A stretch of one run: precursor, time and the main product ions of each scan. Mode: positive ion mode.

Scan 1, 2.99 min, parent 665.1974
333.0621 = 1.000
334.0703 = 0.171
355.1313 = 0.137
355.0479 = 0.062
184.0748 = 0.052
323.1060 = 0.051
634.9490 = 0.035

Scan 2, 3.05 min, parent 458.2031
247.1320 = 1.000
145.1031 = 0.435
173.1350 = 0.277
219.1412 = 0.238
248.1393 = 0.194
229.1255 = 0.103
173.0975 = 0.061
143.0863 = 0.058
359.2370 = 0.055
351.2253 = 0.053
355.7668 = 0.053
338.2853 = 0.051
85.0288 = 0.050
99.9874 = 0.047
76.0534 = 0.044
89.0606 = 0.042
118.8493 = 0.040
58.9609 = 0.036

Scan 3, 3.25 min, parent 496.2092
303.1328 = 1.000
285.1223 = 0.681
243.1124 = 0.602
255.1122 = 0.348
301.1166 = 0.265
304.1421 = 0.202
166.0864 = 0.187
286.1308 = 0.125
194.0840 = 0.115
152.0722 = 0.107
302.1265 = 0.101
244.1177 = 0.084
226.0883 = 0.059
184.0754 = 0.052
228.0913 = 0.044
257.1303 = 0.042
267.0912 = 0.037
86.0974 = 0.035
256.1183 = 0.031
485.6703 = 0.030

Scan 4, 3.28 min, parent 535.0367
188.0740 = 1.000
302.9872 = 0.785
348.9757 = 0.453
301.9793 = 0.265
535.0341 = 0.181
303.9901 = 0.156
293.9570 = 0.151
347.9678 = 0.133
189.0798 = 0.104
144.0842 = 0.102
349.9775 = 0.094
142.0704 = 0.077
319.9964 = 0.064
278.9917 = 0.054
183.9539 = 0.051
350.9799 = 0.046
201.9644 = 0.038

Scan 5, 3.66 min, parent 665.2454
188.0705 = 1.000
315.1378 = 0.974
315.1007 = 0.736
233.0916 = 0.434
333.1076 = 0.253
269.0912 = 0.211
316.1416 = 0.177
101.0232 = 0.135
316.1041 = 0.129
189.0741 = 0.127
205.0975 = 0.121
232.0835 = 0.101
291.0957 = 0.097
187.0864 = 0.096
162.0547 = 0.094
443.1429 = 0.078
297.0906 = 0.068
215.0842 = 0.065
160.0777 = 0.065
315.0632 = 0.054
270.0991 = 0.052
146.0617 = 0.049
287.1417 = 0.048
234.0985 = 0.045
172.0772 = 0.043
189.1044 = 0.040
161.0714 = 0.036

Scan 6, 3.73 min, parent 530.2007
443.1409 = 1.000
172.9427 = 0.376
425.1301 = 0.355
190.9532 = 0.324
195.9588 = 0.267
444.1440 = 0.267
213.9692 = 0.228
407.1190 = 0.129
154.9321 = 0.110
426.1338 = 0.079
345.1734 = 0.074
363.1842 = 0.074
327.1626 = 0.070
445.1401 = 0.058
466.1569 = 0.049
408.1230 = 0.032

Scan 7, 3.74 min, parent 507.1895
443.1420 = 1.000
270.1972 = 0.857
190.9536 = 0.468
213.9695 = 0.419
172.9431 = 0.408
444.1472 = 0.401
195.9614 = 0.291
425.1385 = 0.279
121.1023 = 0.247
345.1401 = 0.207
115.9647 = 0.172
407.1266 = 0.122
154.9339 = 0.096
283.0639 = 0.084
232.9784 = 0.082
231.9819 = 0.075
327.1305 = 0.075
199.1142 = 0.071
459.2287 = 0.065
117.9600 = 0.062
124.9190 = 0.055
125.1282 = 0.052
62.9198 = 0.050
118.1264 = 0.049
80.8860 = 0.048

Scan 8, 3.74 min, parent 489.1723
443.1408 = 1.000
425.1289 = 0.368
172.9452 = 0.278
190.9535 = 0.225
444.1443 = 0.224
345.1791 = 0.158
407.1269 = 0.147
426.1378 = 0.073
195.9599 = 0.072
213.9712 = 0.070
363.1888 = 0.061
327.1646 = 0.055
445.1471 = 0.035
369.3737 = 0.030

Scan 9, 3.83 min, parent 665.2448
315.1010 = 1.000
315.1380 = 0.951
188.0704 = 0.841
233.0914 = 0.416
333.1068 = 0.256
443.1429 = 0.241
511.1970 = 0.226
205.0979 = 0.212
529.2081 = 0.200
316.1416 = 0.186
172.0757 = 0.177
316.1048 = 0.167
187.0869 = 0.160
269.0915 = 0.159
215.0845 = 0.157
232.0846 = 0.154
101.0243 = 0.144
162.0571 = 0.137
291.1020 = 0.126
189.0763 = 0.117
229.1002 = 0.109
341.1193 = 0.107
160.0777 = 0.106
425.1406 = 0.085
530.2161 = 0.078
528.2080 = 0.072
315.0628 = 0.060
444.1564 = 0.048

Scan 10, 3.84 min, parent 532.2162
172.9427 = 1.000
195.9588 = 0.869
190.9533 = 0.868
213.9692 = 0.748
445.1562 = 0.731
427.1454 = 0.304
154.9342 = 0.264
486.1817 = 0.213
446.1601 = 0.166
347.1947 = 0.093
487.1902 = 0.069
89.0599 = 0.058
428.1546 = 0.047
56.9654 = 0.045
409.1422 = 0.040
447.1620 = 0.038
365.2066 = 0.037
133.0870 = 0.034
196.9631 = 0.032

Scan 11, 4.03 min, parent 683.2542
315.1015 = 1.000
511.1973 = 0.444
172.0757 = 0.437
333.1499 = 0.400
188.0732 = 0.364
317.1182 = 0.341
215.0851 = 0.322
529.2175 = 0.313
190.0891 = 0.313
300.1461 = 0.287
299.1427 = 0.267
316.1047 = 0.266
315.1351 = 0.256
231.1148 = 0.252
148.0771 = 0.239
299.1054 = 0.228
191.0837 = 0.212
512.2063 = 0.203
229.0994 = 0.193
199.0887 = 0.140
187.0883 = 0.122
271.1121 = 0.119
162.0925 = 0.108
205.0997 = 0.094
547.2283 = 0.094
316.1386 = 0.090
162.0560 = 0.084
333.1130 = 0.080

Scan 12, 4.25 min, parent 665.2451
315.1014 = 1.000
315.1381 = 0.622
188.0706 = 0.432
233.0919 = 0.384
205.0980 = 0.296
333.1076 = 0.250
316.1051 = 0.204
316.1418 = 0.181
529.2180 = 0.162
162.0569 = 0.159
511.2083 = 0.155
172.0781 = 0.127
232.0869 = 0.115
215.0844 = 0.108
229.1001 = 0.105
187.0892 = 0.102
101.0243 = 0.101
269.0946 = 0.098
231.1154 = 0.058
189.1039 = 0.053
512.2036 = 0.048
241.0999 = 0.047
297.0894 = 0.047
587.2208 = 0.045
528.2050 = 0.042
206.1022 = 0.040
257.0956 = 0.038
189.0766 = 0.037

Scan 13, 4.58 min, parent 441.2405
395.2325 = 1.000
159.0915 = 0.594
188.0706 = 0.392
396.2366 = 0.262
195.1411 = 0.159
205.0981 = 0.052
130.0665 = 0.049
187.0884 = 0.042
109.1018 = 0.040
189.0761 = 0.036
160.0957 = 0.035
132.0824 = 0.032
123.1175 = 0.031

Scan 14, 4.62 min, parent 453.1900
453.1883 = 1.000
283.1726 = 0.151
413.2704 = 0.117
184.0754 = 0.062
143.0953 = 0.052
123.1174 = 0.050
365.9319 = 0.042
415.3413 = 0.038
210.1868 = 0.036
146.1475 = 0.035
147.1185 = 0.034

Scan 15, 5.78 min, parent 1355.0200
184.0733 = 1.000
146.9817 = 0.544
86.0964 = 0.282
185.0793 = 0.054
597.4909 = 0.031

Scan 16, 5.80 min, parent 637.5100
637.5030 = 1.000
359.2200 = 0.079
264.2717 = 0.069
95.0861 = 0.056
184.0752 = 0.046
479.5152 = 0.046
261.8303 = 0.043
109.8499 = 0.042
156.1181 = 0.038
380.4157 = 0.036
129.9213 = 0.035
65.9125 = 0.032
59.0498 = 0.031
69.0706 = 0.030

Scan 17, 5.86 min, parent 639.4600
361.2319 = 1.000
639.4562 = 0.815
359.2160 = 0.603
362.2341 = 0.248
360.2266 = 0.128
137.1342 = 0.049
95.0862 = 0.047
279.2340 = 0.043
97.1021 = 0.041
621.4587 = 0.039
622.4561 = 0.035
499.2906 = 0.035
323.2007 = 0.034
69.0705 = 0.034
109.1023 = 0.033
81.0706 = 0.030

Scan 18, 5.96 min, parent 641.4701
361.2320 = 1.000
362.2354 = 0.214
641.4716 = 0.208
325.2119 = 0.042
361.1680 = 0.032

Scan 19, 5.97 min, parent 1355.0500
184.0733 = 1.000
146.9817 = 0.176
86.0963 = 0.130
185.0793 = 0.049
758.5863 = 0.042

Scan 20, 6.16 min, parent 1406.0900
146.9817 = 1.000
86.0963 = 0.511
184.0758 = 0.302
341.0595 = 0.088
708.5214 = 0.079

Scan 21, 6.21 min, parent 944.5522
146.9817 = 1.000
86.0963 = 0.352
625.5300 = 0.129
95.0862 = 0.046
81.0704 = 0.039
808.5961 = 0.038
83.0861 = 0.034
184.0749 = 0.034
581.5679 = 0.031

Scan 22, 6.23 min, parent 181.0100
116.9718 = 1.000
139.9879 = 0.864
118.9673 = 0.189
140.9960 = 0.131
141.9835 = 0.102
113.9635 = 0.085
98.9623 = 0.081
125.9723 = 0.051
148.9623 = 0.051
131.9743 = 0.043
57.9355 = 0.036
171.9796 = 0.033
117.9808 = 0.031

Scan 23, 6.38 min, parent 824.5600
184.0733 = 1.000
86.0964 = 0.316
146.9817 = 0.206
162.9576 = 0.141
185.0789 = 0.103
125.0010 = 0.038

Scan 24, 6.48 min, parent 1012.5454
146.9817 = 1.000
86.0973 = 0.395
86.0926 = 0.105
809.6053 = 0.082
184.0755 = 0.079
372.8499 = 0.077
274.3401 = 0.077
448.4906 = 0.073
398.3526 = 0.073
645.5037 = 0.072
192.1887 = 0.069
266.2287 = 0.067

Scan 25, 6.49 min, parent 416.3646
151.0753 = 1.000
416.3645 = 0.944
150.0694 = 0.347
191.1066 = 0.307
152.0831 = 0.124
192.1124 = 0.051

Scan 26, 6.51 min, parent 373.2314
327.2260 = 1.000
90.9765 = 0.949
91.7328 = 0.052
101.3650 = 0.049
50.6078 = 0.049
97.3054 = 0.045
62.8294 = 0.044
64.3595 = 0.043
80.4484 = 0.042
64.7357 = 0.040
75.4841 = 0.040

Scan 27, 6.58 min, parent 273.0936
273.0936 = 1.000
150.1042 = 0.039
203.1450 = 0.017
190.2314 = 0.011
57.0678 = 0.009
55.0115 = 0.007

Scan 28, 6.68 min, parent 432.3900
165.0908 = 1.000
166.0944 = 0.604
432.3869 = 0.421
164.0831 = 0.403
167.0991 = 0.117
206.1256 = 0.095
205.1252 = 0.083
71.0863 = 0.045
57.0705 = 0.040
136.0898 = 0.039
207.1320 = 0.035

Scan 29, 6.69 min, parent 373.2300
327.2267 = 1.000
90.9765 = 0.977
328.2367 = 0.350
103.0755 = 0.069
119.0994 = 0.048

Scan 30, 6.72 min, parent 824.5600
184.0732 = 1.000
86.0965 = 0.405
146.9818 = 0.351
162.9567 = 0.088
185.0785 = 0.044
60.0814 = 0.039
505.1325 = 0.031

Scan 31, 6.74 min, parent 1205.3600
146.9816 = 1.000
86.0963 = 0.555
184.0757 = 0.373
963.8980 = 0.090
167.0564 = 0.079
379.1806 = 0.076
135.1721 = 0.072
242.9494 = 0.072
301.0605 = 0.070
53.9412 = 0.070

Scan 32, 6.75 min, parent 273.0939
273.0936 = 1.000
150.1043 = 0.050
80.0532 = 0.011
87.1089 = 0.010

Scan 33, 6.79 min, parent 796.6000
184.0733 = 1.000
146.9817 = 0.243
86.0964 = 0.235
185.0771 = 0.079
124.9997 = 0.049

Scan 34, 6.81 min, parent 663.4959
663.4954 = 1.000
278.2884 = 0.179
184.0759 = 0.137
293.6960 = 0.036
147.1287 = 0.032
80.8691 = 0.030
115.9110 = 0.029
63.9001 = 0.029
120.8924 = 0.028
57.0704 = 0.024

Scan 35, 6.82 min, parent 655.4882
655.4892 = 1.000
317.2082 = 0.816
318.2153 = 0.111
616.5687 = 0.094
130.9354 = 0.054
68.0094 = 0.042
51.9113 = 0.041

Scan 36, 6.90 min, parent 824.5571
184.0733 = 1.000
86.0964 = 0.327
146.9821 = 0.252
162.9577 = 0.101
185.0796 = 0.091
143.1190 = 0.046

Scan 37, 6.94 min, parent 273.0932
273.0936 = 1.000
150.1041 = 0.023
199.8065 = 0.012
58.9548 = 0.009

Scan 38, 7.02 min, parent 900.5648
146.9818 = 1.000
86.0965 = 0.563
649.5298 = 0.151
95.0863 = 0.050
83.0862 = 0.043
650.5272 = 0.043
57.0705 = 0.038
832.5933 = 0.036
773.5121 = 0.035
184.0753 = 0.035
119.0867 = 0.034
71.0859 = 0.034
85.1017 = 0.031
69.0705 = 0.031

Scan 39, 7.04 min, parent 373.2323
90.9766 = 1.000
327.2257 = 0.766
328.2365 = 0.261
304.9321 = 0.056
108.0947 = 0.046
50.0300 = 0.040

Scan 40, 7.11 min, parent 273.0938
273.0937 = 1.000
150.1038 = 0.023
135.0824 = 0.010
90.9772 = 0.010

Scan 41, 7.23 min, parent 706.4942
495.2657 = 1.000
439.2028 = 0.614
551.3287 = 0.525
607.3904 = 0.494
496.2690 = 0.374
383.1401 = 0.331
663.4518 = 0.318
184.0732 = 0.272
608.3931 = 0.218
552.3316 = 0.209
440.2062 = 0.193
57.0703 = 0.193
664.4557 = 0.173
327.0772 = 0.126
384.1440 = 0.078
497.2835 = 0.060
73.0285 = 0.046
609.4076 = 0.031

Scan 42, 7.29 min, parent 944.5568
146.9816 = 1.000
86.0963 = 0.466
625.5265 = 0.112
808.5995 = 0.081
626.5220 = 0.055
95.0861 = 0.043
809.5958 = 0.037
67.0548 = 0.034

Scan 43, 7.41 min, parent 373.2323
90.9765 = 1.000
327.2272 = 0.846
328.2335 = 0.097
338.1591 = 0.060
235.2155 = 0.052
179.8622 = 0.051
54.0626 = 0.038

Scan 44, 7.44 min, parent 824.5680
184.0734 = 1.000
86.0964 = 0.388
146.9818 = 0.308
162.9577 = 0.113
185.0788 = 0.036
143.1195 = 0.032

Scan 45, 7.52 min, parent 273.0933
273.0937 = 1.000
150.1038 = 0.013
204.0467 = 0.011

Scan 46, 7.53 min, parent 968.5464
146.9818 = 1.000
86.0964 = 0.469
649.5283 = 0.150
81.0706 = 0.050
95.0858 = 0.043
650.5322 = 0.041
71.0861 = 0.036
773.5154 = 0.036
85.1017 = 0.034
67.0548 = 0.032

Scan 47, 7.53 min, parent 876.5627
146.9840 = 1.000
86.0975 = 0.406
184.0764 = 0.218
625.5177 = 0.110
808.5785 = 0.088
81.0709 = 0.058
95.0866 = 0.056
626.5333 = 0.051
749.5239 = 0.046

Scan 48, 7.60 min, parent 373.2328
327.2258 = 1.000
90.9765 = 1.000
224.2359 = 0.077
348.8827 = 0.070
227.8618 = 0.059
193.0740 = 0.055

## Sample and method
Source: Homo sapiens
Instrument: Q Exactive
Preparation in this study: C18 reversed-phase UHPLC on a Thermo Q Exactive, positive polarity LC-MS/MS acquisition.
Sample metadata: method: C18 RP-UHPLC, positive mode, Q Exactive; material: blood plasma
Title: ONR HumanStudy
Keywords: Sleep
